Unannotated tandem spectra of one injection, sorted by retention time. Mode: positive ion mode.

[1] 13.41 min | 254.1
{"mzs": [51.4, 99.0, 118.9, 127.0, 133.0, 134.0, 135.0, 137.0, 139.9, 151.0, 153.0, 161.9, 162.9, 163.9, 172.1, 178.0, 179.0, 211.1], "intensities": [916, 751, 853, 1018, 916, 738, 9999, 916, 776, 1005, 2456, 1132, 1361, 1335, 1616, 903, 763, 788]}

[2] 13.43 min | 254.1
{"mzs": [68.9, 116.0, 118.9, 120.1, 120.9, 133.0, 135.0, 135.0, 150.9, 153.0, 159.0, 161.9, 163.9, 172.1, 176.9, 177.0, 178.9, 178.9], "intensities": [949, 881, 1209, 938, 1367, 938, 9999, 779, 983, 1356, 791, 1186, 1378, 825, 1401, 1141, 1062, 1390]}

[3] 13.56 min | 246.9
{"mzs": [123.0, 123.1, 142.0, 151.0, 153.9, 154.9, 155.9, 157.0, 158.0, 168.9, 169.0, 170.9, 171.9, 186.9, 187.0, 187.1, 188.9, 204.0], "intensities": [878, 826, 826, 851, 9999, 1909, 3239, 878, 864, 3354, 1213, 1987, 2722, 5288, 968, 954, 1406, 864]}

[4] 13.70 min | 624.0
{"mzs": [332.0, 394.0, 414.0, 456.0, 476.0, 478.0, 540.0, 558.0, 622.0], "intensities": [298, 368, 256, 309, 293, 670, 1720, 469, 9999]}

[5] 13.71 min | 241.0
{"mzs": [53.0, 56.6, 97.9, 116.1, 118.0, 119.0, 125.5, 135.0, 147.0, 148.0, 158.1, 160.1, 163.0, 172.1, 181.0, 183.0, 199.0, 199.1], "intensities": [991, 912, 959, 1163, 1006, 1462, 944, 1839, 975, 1006, 1053, 959, 9999, 975, 3679, 991, 1022, 1053]}

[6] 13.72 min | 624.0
{"mzs": [332.0, 352.0, 394.0, 414.0, 416.0, 456.0, 476.0, 478.0, 540.0, 558.0, 622.0], "intensities": [208, 216, 342, 206, 215, 296, 214, 415, 1111, 354, 9999]}

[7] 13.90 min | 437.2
{"mzs": [135.0, 152.9, 163.0, 171.0, 181.0, 193.0, 217.0, 220.3, 228.9, 233.0, 257.4, 283.1, 300.9, 319.2, 335.5, 413.4, 437.2, 437.3], "intensities": [1255, 2724, 1523, 2275, 1666, 1183, 1290, 1362, 1219, 1308, 1147, 1272, 1219, 1255, 1219, 1219, 9999, 1165]}

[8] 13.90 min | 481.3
{"mzs": [49.4, 101.7, 143.0, 146.9, 151.0, 152.9, 163.0, 173.1, 274.9, 286.2, 293.8, 296.2, 356.2, 421.0, 425.3, 428.3, 478.1, 481.3], "intensities": [1310, 1105, 1105, 1020, 1003, 986, 1990, 1224, 1088, 1088, 1020, 1037, 1003, 1071, 1071, 1139, 1055, 9999]}

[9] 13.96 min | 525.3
{"mzs": [152.9, 172.1, 215.8, 223.2, 229.1, 229.2, 248.9, 249.0, 261.1, 263.2, 275.1, 311.0, 313.2, 315.0, 351.9, 371.1, 441.8, 525.3], "intensities": [1115, 743, 801, 720, 697, 801, 685, 952, 801, 743, 651, 743, 685, 662, 709, 720, 778, 9999]}

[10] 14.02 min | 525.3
{"mzs": [139.1, 149.0, 158.1, 172.1, 230.9, 231.0, 255.1, 285.1, 289.1, 339.6, 391.9, 404.2, 406.4, 413.2, 429.1, 436.9, 471.2, 525.3], "intensities": [977, 1271, 1075, 1597, 928, 2442, 928, 961, 961, 1058, 1124, 977, 961, 945, 1157, 994, 1042, 9999]}

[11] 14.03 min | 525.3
{"mzs": [108.0, 167.0, 174.9, 198.1, 199.0, 229.0, 269.1, 290.9, 295.2, 300.4, 305.2, 309.2, 345.0, 347.9, 360.0, 368.2, 456.0, 525.3], "intensities": [928, 823, 810, 797, 797, 797, 1072, 823, 967, 863, 954, 837, 837, 850, 928, 850, 1229, 9999]}

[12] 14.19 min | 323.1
{"mzs": [72.1, 109.1, 127.0, 130.1, 153.0, 155.0, 157.1, 172.9, 176.5, 181.1, 186.9, 187.0, 193.1, 225.0, 238.1, 251.1, 303.1, 323.1], "intensities": [848, 780, 821, 848, 766, 780, 862, 738, 834, 807, 821, 780, 875, 848, 766, 2270, 875, 9999]}

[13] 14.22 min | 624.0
{"mzs": [332.0, 352.0, 394.0, 414.0, 416.0, 456.0, 476.0, 478.0, 540.0, 541.0, 558.0, 622.0, 624.0], "intensities": [253, 215, 511, 323, 291, 207, 414, 608, 1489, 225, 574, 9999, 232]}

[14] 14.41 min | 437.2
{"mzs": [153.0, 181.1, 188.1, 191.0, 207.0, 235.1, 241.0, 248.9, 256.3, 263.2, 265.1, 301.2, 335.2, 340.9, 355.3, 437.2, 437.2, 437.3], "intensities": [825, 757, 797, 892, 919, 784, 784, 892, 878, 851, 865, 825, 797, 810, 973, 1203, 9999, 1824]}

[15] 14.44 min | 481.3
{"mzs": [141.0, 154.0, 161.1, 164.0, 184.9, 186.1, 206.9, 216.9, 227.1, 231.1, 254.1, 254.8, 307.2, 323.8, 335.2, 347.5, 440.9, 481.3], "intensities": [748, 810, 945, 663, 687, 834, 736, 650, 650, 1288, 748, 699, 712, 712, 699, 687, 760, 9999]}

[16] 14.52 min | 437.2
{"mzs": [75.2, 133.9, 140.0, 158.1, 171.1, 173.1, 184.9, 187.0, 190.1, 277.3, 290.2, 317.1, 317.3, 358.9, 401.3, 428.6, 437.2, 437.3], "intensities": [830, 726, 1077, 726, 791, 895, 830, 856, 817, 804, 817, 765, 791, 804, 752, 739, 9999, 1141]}

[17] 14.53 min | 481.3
{"mzs": [133.1, 158.1, 172.1, 186.1, 191.1, 220.1, 231.1, 240.1, 254.2, 263.2, 274.8, 305.1, 317.2, 333.3, 440.2, 479.3, 481.3, 481.3], "intensities": [688, 840, 1108, 630, 782, 759, 712, 618, 654, 747, 677, 677, 793, 817, 641, 665, 9999, 723]}

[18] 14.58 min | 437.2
{"mzs": [157.1, 162.3, 172.1, 182.9, 185.1, 190.0, 195.2, 230.9, 252.9, 261.4, 279.2, 288.3, 395.8, 398.4, 398.9, 437.2, 437.3, 437.4], "intensities": [550, 500, 492, 500, 550, 550, 550, 500, 500, 625, 666, 650, 500, 533, 500, 9999, 1050, 517]}

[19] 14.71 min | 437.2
{"mzs": [59.5, 136.0, 139.0, 148.1, 149.1, 184.9, 195.7, 201.0, 233.1, 240.1, 248.1, 268.1, 279.2, 315.0, 398.2, 434.3, 437.2, 437.2], "intensities": [766, 805, 753, 922, 753, 1182, 805, 818, 753, 766, 792, 753, 818, 818, 779, 1273, 1078, 9999]}

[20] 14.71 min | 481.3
{"mzs": [99.0, 100.6, 123.1, 151.1, 172.1, 185.0, 225.1, 250.1, 253.9, 254.1, 280.2, 299.2, 343.2, 367.2, 446.3, 478.3, 478.6, 481.3], "intensities": [612, 544, 583, 573, 602, 679, 553, 553, 612, 679, 573, 641, 893, 592, 583, 602, 592, 9999]}

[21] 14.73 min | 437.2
{"mzs": [131.5, 133.0, 137.1, 159.0, 170.0, 184.9, 203.1, 210.9, 260.1, 274.3, 334.8, 350.2, 359.3, 377.3, 393.2, 435.2, 437.2, 437.3], "intensities": [888, 873, 1092, 1310, 873, 844, 1251, 859, 859, 888, 1019, 975, 888, 946, 931, 873, 9999, 1092]}

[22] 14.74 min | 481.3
{"mzs": [120.8, 137.1, 143.9, 203.1, 207.1, 225.1, 240.1, 287.0, 303.3, 315.2, 333.1, 403.1, 425.4, 475.5, 479.3, 481.1, 481.3, 481.3], "intensities": [690, 601, 592, 631, 809, 601, 592, 631, 601, 592, 582, 641, 621, 671, 690, 769, 9999, 1134]}

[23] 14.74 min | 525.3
{"mzs": [109.0, 139.1, 172.1, 214.2, 214.9, 237.0, 289.1, 295.1, 297.2, 312.8, 331.2, 358.7, 361.2, 401.1, 456.6, 522.6, 523.6, 525.3], "intensities": [590, 619, 942, 580, 666, 676, 580, 609, 837, 685, 637, 666, 628, 713, 619, 4768, 3615, 9999]}

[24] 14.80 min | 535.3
{"mzs": [84.0, 129.1, 135.1, 136.1, 184.9, 254.1, 282.2, 285.2, 297.0, 298.4, 326.1, 335.3, 336.2, 339.1, 490.3, 511.5, 533.4, 535.3], "intensities": [1044, 1148, 1078, 1183, 1183, 1009, 1183, 1235, 1113, 1235, 1269, 1183, 1009, 1286, 1026, 1044, 1113, 9999]}

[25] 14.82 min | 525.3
{"mzs": [47.5, 133.1, 135.1, 172.1, 173.1, 184.9, 209.2, 253.4, 255.1, 270.3, 298.4, 317.2, 333.0, 420.1, 522.6, 523.6, 525.3, 525.3], "intensities": [679, 647, 742, 636, 710, 785, 689, 647, 710, 668, 636, 721, 689, 944, 5229, 3000, 9999, 763]}

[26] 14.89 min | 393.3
{"mzs": [95.1, 100.1, 123.1, 134.1, 151.1, 158.1, 167.0, 179.1, 184.9, 211.1, 275.1, 322.3, 323.3, 325.1, 345.3, 391.3, 393.2, 393.3], "intensities": [1614, 1526, 1158, 5278, 1175, 1825, 1333, 1123, 1614, 1333, 1351, 1210, 1473, 1175, 1719, 2351, 9999, 2315]}

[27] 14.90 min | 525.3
{"mzs": [134.0, 184.9, 189.2, 235.0, 252.9, 254.1, 268.1, 270.2, 291.0, 363.3, 465.7, 522.6, 523.6, 525.3, 525.4, 525.4, 525.5, 525.7], "intensities": [790, 1265, 804, 817, 817, 764, 870, 778, 790, 830, 804, 5283, 2925, 9999, 1186, 817, 778, 1041]}

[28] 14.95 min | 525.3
{"mzs": [97.1, 108.0, 180.1, 184.9, 190.9, 199.0, 246.0, 264.3, 298.3, 298.3, 371.8, 481.4, 522.6, 523.4, 523.6, 523.7, 525.3, 525.3], "intensities": [691, 759, 691, 1144, 895, 691, 815, 679, 657, 974, 691, 736, 4528, 781, 1869, 679, 9999, 917]}

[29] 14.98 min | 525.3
{"mzs": [93.5, 159.0, 173.1, 184.9, 185.1, 199.2, 212.1, 218.9, 252.9, 254.1, 265.3, 346.3, 359.3, 385.3, 522.6, 523.6, 525.3, 525.4], "intensities": [659, 633, 624, 1001, 582, 522, 582, 539, 778, 693, 641, 522, 530, 547, 2395, 1496, 9999, 744]}

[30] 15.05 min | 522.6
{"mzs": [109.1, 172.1, 177.2, 184.9, 240.1, 252.9, 272.3, 284.7, 301.1, 368.3, 393.3, 423.2, 433.2, 446.2, 473.4, 478.7, 487.3, 522.6], "intensities": [1333, 1241, 1074, 5331, 1537, 2444, 1074, 1241, 1166, 1222, 1130, 1074, 1074, 1518, 1148, 1166, 1130, 9999]}

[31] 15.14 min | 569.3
{"mzs": [63.1, 110.4, 165.9, 199.0, 226.9, 263.1, 277.3, 395.0, 452.3, 463.3, 488.2, 508.3, 566.5, 567.3, 567.5, 569.3, 569.4, 569.5], "intensities": [1109, 1044, 946, 1077, 1011, 1060, 1125, 1142, 979, 1028, 1093, 1011, 1077, 1761, 995, 9999, 1420, 1060]}

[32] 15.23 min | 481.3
{"mzs": [135.1, 184.9, 185.9, 196.1, 203.9, 219.8, 240.1, 242.8, 272.1, 274.0, 306.7, 346.8, 371.2, 374.8, 400.2, 462.4, 463.8, 481.3], "intensities": [897, 1099, 821, 821, 732, 808, 695, 1061, 808, 707, 745, 707, 707, 871, 783, 783, 821, 9999]}

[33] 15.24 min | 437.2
{"mzs": [135.1, 146.0, 161.0, 176.2, 184.0, 184.9, 191.0, 202.0, 219.1, 252.9, 313.2, 327.2, 342.8, 353.2, 405.7, 435.5, 437.1, 437.2], "intensities": [581, 600, 609, 781, 581, 590, 590, 666, 666, 571, 781, 609, 562, 552, 657, 562, 638, 9999]}

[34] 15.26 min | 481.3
{"mzs": [117.1, 151.1, 184.9, 240.9, 245.1, 256.3, 282.1, 284.8, 305.2, 310.8, 326.7, 412.3, 414.2, 455.2, 464.5, 478.9, 481.3, 481.4], "intensities": [573, 651, 1185, 534, 602, 524, 641, 553, 621, 612, 592, 573, 573, 592, 573, 524, 9999, 777]}

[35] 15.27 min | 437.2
{"mzs": [95.1, 130.1, 156.7, 161.0, 163.1, 175.0, 179.0, 184.9, 185.0, 214.3, 223.0, 246.9, 257.1, 313.0, 349.2, 352.3, 437.2, 437.3], "intensities": [676, 721, 699, 1172, 688, 879, 710, 2041, 688, 721, 733, 778, 800, 800, 981, 868, 9999, 688]}

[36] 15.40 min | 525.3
{"mzs": [108.2, 123.3, 145.0, 149.0, 207.0, 213.0, 217.0, 233.2, 239.2, 268.3, 271.0, 300.1, 346.8, 444.8, 487.8, 522.6, 523.6, 525.3], "intensities": [770, 735, 746, 735, 770, 735, 723, 746, 817, 936, 853, 758, 770, 806, 1042, 1576, 983, 9999]}

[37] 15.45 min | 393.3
{"mzs": [99.0, 130.9, 145.1, 157.0, 170.1, 172.1, 199.0, 199.0, 210.4, 215.0, 227.0, 227.1, 233.2, 299.1, 318.9, 327.2, 393.2, 393.3], "intensities": [913, 884, 942, 898, 913, 1014, 971, 1044, 1014, 884, 840, 898, 898, 898, 870, 971, 9999, 1276]}

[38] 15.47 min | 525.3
{"mzs": [116.1, 178.9, 183.1, 201.0, 208.3, 213.5, 253.2, 259.1, 283.1, 305.8, 326.9, 368.7, 397.4, 491.0, 522.6, 523.3, 525.3, 525.4], "intensities": [779, 911, 779, 767, 779, 756, 720, 756, 851, 779, 756, 828, 828, 792, 1330, 911, 9999, 731]}

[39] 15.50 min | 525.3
{"mzs": [132.1, 193.1, 197.0, 236.9, 240.3, 252.9, 253.0, 261.1, 279.8, 309.3, 381.3, 393.2, 441.8, 488.5, 522.6, 523.3, 523.6, 525.3], "intensities": [808, 868, 1063, 898, 1048, 793, 1257, 973, 853, 943, 913, 1078, 853, 928, 2005, 1272, 1601, 9999]}

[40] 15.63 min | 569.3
{"mzs": [159.0, 165.1, 196.1, 226.1, 234.1, 245.1, 252.9, 281.0, 303.3, 319.0, 346.8, 380.2, 383.1, 427.2, 463.9, 470.7, 523.3, 569.3], "intensities": [1368, 1202, 885, 918, 951, 1035, 1001, 901, 1035, 885, 968, 1102, 1085, 1052, 1135, 935, 1102, 9999]}

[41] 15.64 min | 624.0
{"mzs": [269.9, 332.0, 394.0, 414.0, 416.0, 456.0, 476.0, 478.0, 540.0, 541.0, 558.0, 622.0, 624.0], "intensities": [302, 258, 382, 264, 336, 331, 442, 660, 2068, 276, 626, 9999, 312]}

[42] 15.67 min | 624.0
{"mzs": [269.9, 287.9, 332.0, 352.0, 374.0, 394.0, 416.0, 456.0, 476.0, 478.0, 540.0, 541.0, 558.0, 622.0, 624.0], "intensities": [246, 206, 216, 235, 242, 604, 325, 333, 375, 530, 1717, 238, 446, 9999, 304]}

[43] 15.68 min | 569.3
{"mzs": [135.0, 157.1, 161.0, 178.9, 230.8, 238.9, 254.1, 254.9, 267.1, 321.9, 393.8, 414.4, 427.8, 503.1, 511.8, 522.2, 528.3, 569.3], "intensities": [860, 876, 891, 876, 784, 845, 937, 814, 968, 829, 829, 829, 860, 1029, 829, 937, 922, 9999]}

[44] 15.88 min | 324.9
{"mzs": [133.0, 135.0, 136.0, 153.0, 176.9, 178.9, 186.9, 188.9, 190.9, 206.9, 208.9, 214.9, 224.9, 226.9, 244.9, 246.9, 262.9, 282.9], "intensities": [2749, 9999, 3130, 3003, 2417, 3589, 2341, 2417, 5800, 2671, 3281, 2646, 7787, 3359, 2213, 2494, 3232, 2798]}

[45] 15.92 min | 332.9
{"mzs": [102.9, 134.0, 135.0, 137.9, 142.0, 151.0, 153.0, 161.9, 176.9, 178.9, 178.9, 180.9, 194.9, 197.0, 218.9, 228.9, 250.9, 266.9], "intensities": [1936, 2376, 9999, 1461, 1532, 3293, 1743, 1601, 4682, 2113, 3925, 1708, 2956, 1936, 2658, 1725, 1672, 1902]}

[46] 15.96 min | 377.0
{"mzs": [118.9, 135.0, 136.0, 137.0, 144.9, 146.9, 151.0, 153.0, 178.0, 178.9, 188.9, 190.9, 197.0, 212.9, 238.9, 256.9, 271.1, 374.0], "intensities": [1455, 9999, 1163, 1335, 1903, 1223, 1533, 1128, 896, 4643, 1335, 1077, 1507, 2231, 861, 973, 965, 878]}

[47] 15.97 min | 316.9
{"mzs": [54.1, 67.4, 75.1, 104.5, 135.0, 154.0, 161.0, 163.0, 178.9, 181.0, 194.9, 194.9, 201.9, 212.9, 214.9, 224.9, 238.9, 259.0], "intensities": [801, 873, 740, 873, 1665, 853, 935, 9999, 976, 3791, 1202, 1089, 822, 1141, 915, 781, 997, 801]}

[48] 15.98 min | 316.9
{"mzs": [92.5, 129.0, 135.0, 152.0, 163.0, 172.1, 181.0, 191.0, 194.9, 194.9, 196.9, 199.0, 212.9, 238.9, 240.1, 241.0, 256.9, 262.4], "intensities": [643, 757, 1277, 748, 9999, 889, 8193, 643, 1448, 691, 653, 1344, 795, 823, 785, 975, 870, 719]}

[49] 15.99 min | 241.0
{"mzs": [93.1, 135.0, 135.0, 135.1, 142.2, 149.9, 151.0, 153.0, 155.9, 163.0, 164.0, 166.0, 173.0, 176.1, 177.9, 181.0, 199.0, 201.9], "intensities": [1255, 1631, 2724, 1290, 1451, 1183, 1272, 1255, 1219, 9999, 1200, 1290, 1183, 1308, 1165, 7939, 4855, 1200]}

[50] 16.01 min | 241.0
{"mzs": [76.9, 112.1, 117.3, 135.0, 136.0, 140.1, 161.0, 163.0, 164.0, 165.0, 172.1, 181.0, 182.1, 183.0, 186.0, 199.0, 207.1, 227.0], "intensities": [715, 779, 928, 1899, 757, 790, 737, 9999, 1238, 1719, 704, 9272, 961, 1089, 726, 1142, 757, 768]}

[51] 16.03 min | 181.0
{"mzs": [96.0, 98.0, 100.9, 110.1, 112.0, 114.0, 118.7, 118.9, 120.9, 122.1, 135.0, 137.0, 142.0, 143.9, 151.0, 155.1, 163.0, 168.1], "intensities": [1435, 9999, 1694, 881, 768, 2463, 746, 2203, 723, 779, 1039, 768, 3242, 734, 1593, 994, 791, 734]}

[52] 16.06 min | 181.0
{"mzs": [97.0, 98.0, 98.9, 101.0, 101.9, 101.9, 105.0, 114.0, 115.0, 118.9, 125.0, 128.9, 135.0, 135.0, 137.0, 142.0, 159.0, 181.1], "intensities": [1016, 9999, 1288, 2046, 1084, 1030, 962, 1206, 1057, 1694, 1125, 1246, 1341, 1301, 1382, 2492, 2114, 948]}

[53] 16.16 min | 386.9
{"mzs": [137.0, 146.9, 152.9, 156.9, 163.0, 174.9, 181.0, 184.9, 186.9, 192.9, 202.9, 210.9, 215.0, 220.9, 230.9, 248.9, 266.9, 308.5], "intensities": [6103, 1669, 2102, 4699, 8300, 7387, 7929, 1638, 2580, 1824, 1808, 3291, 1947, 3230, 7016, 9999, 3044, 1963]}

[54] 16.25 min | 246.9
{"mzs": [129.1, 133.0, 143.0, 151.9, 152.9, 153.9, 155.9, 167.0, 167.9, 168.8, 168.9, 170.9, 171.9, 173.9, 174.1, 186.9, 188.9, 190.9], "intensities": [1334, 1104, 1457, 1565, 1074, 8051, 2500, 1074, 1089, 1196, 9999, 2790, 5600, 1457, 1395, 4663, 1963, 1104]}

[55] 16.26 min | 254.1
{"mzs": [48.2, 119.9, 133.0, 134.0, 135.0, 151.0, 153.0, 161.9, 163.9, 169.0, 172.1, 172.9, 176.9, 178.9, 178.9, 181.9, 196.9, 247.9], "intensities": [505, 761, 707, 605, 9999, 1289, 1280, 2010, 707, 722, 745, 652, 2073, 870, 1242, 520, 660, 613]}

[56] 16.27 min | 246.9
{"mzs": [134.0, 152.0, 152.9, 153.9, 155.9, 157.0, 168.9, 169.9, 170.9, 171.9, 186.9, 187.0, 187.0, 188.9, 203.9, 209.1, 210.0, 226.9], "intensities": [1994, 1634, 1610, 9999, 4399, 1634, 8915, 2068, 3869, 6059, 7309, 2717, 2043, 1587, 1875, 1803, 1947, 1587]}

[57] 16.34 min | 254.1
{"mzs": [99.0, 103.9, 105.0, 133.0, 134.0, 135.0, 151.0, 153.0, 159.0, 160.9, 161.9, 162.9, 163.9, 176.9, 178.9, 178.9, 188.9, 194.9], "intensities": [1000, 1493, 1055, 1561, 1589, 9999, 1891, 2356, 1027, 1069, 2329, 1082, 3300, 2466, 2863, 1424, 1753, 1110]}

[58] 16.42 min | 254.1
{"mzs": [63.6, 102.9, 117.0, 119.6, 133.0, 134.0, 135.0, 150.9, 153.0, 161.9, 163.9, 172.1, 176.9, 177.0, 178.9, 178.9, 186.0, 194.9], "intensities": [541, 607, 599, 541, 1306, 757, 9999, 815, 1198, 998, 715, 1240, 1764, 549, 682, 2505, 582, 632]}

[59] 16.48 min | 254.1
{"mzs": [85.5, 102.9, 126.2, 130.9, 133.0, 134.0, 135.0, 151.0, 153.0, 153.1, 159.0, 161.9, 163.9, 168.0, 176.9, 178.9, 179.9, 197.0], "intensities": [746, 957, 746, 727, 2248, 689, 9999, 2812, 1837, 679, 823, 1235, 909, 689, 2469, 1330, 957, 1455]}

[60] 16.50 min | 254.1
{"mzs": [99.9, 102.9, 105.1, 108.5, 133.0, 134.1, 135.0, 138.0, 151.0, 153.0, 154.9, 161.9, 163.0, 163.9, 172.1, 176.9, 178.9, 197.0], "intensities": [655, 1064, 636, 684, 997, 627, 9999, 722, 1500, 2507, 826, 873, 646, 883, 1254, 655, 2440, 1073]}

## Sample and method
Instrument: maXis
Run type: blank
Dataset: Cave Bacteria Metabolic Profiling
Tags: Cave Bacteria
MassIVE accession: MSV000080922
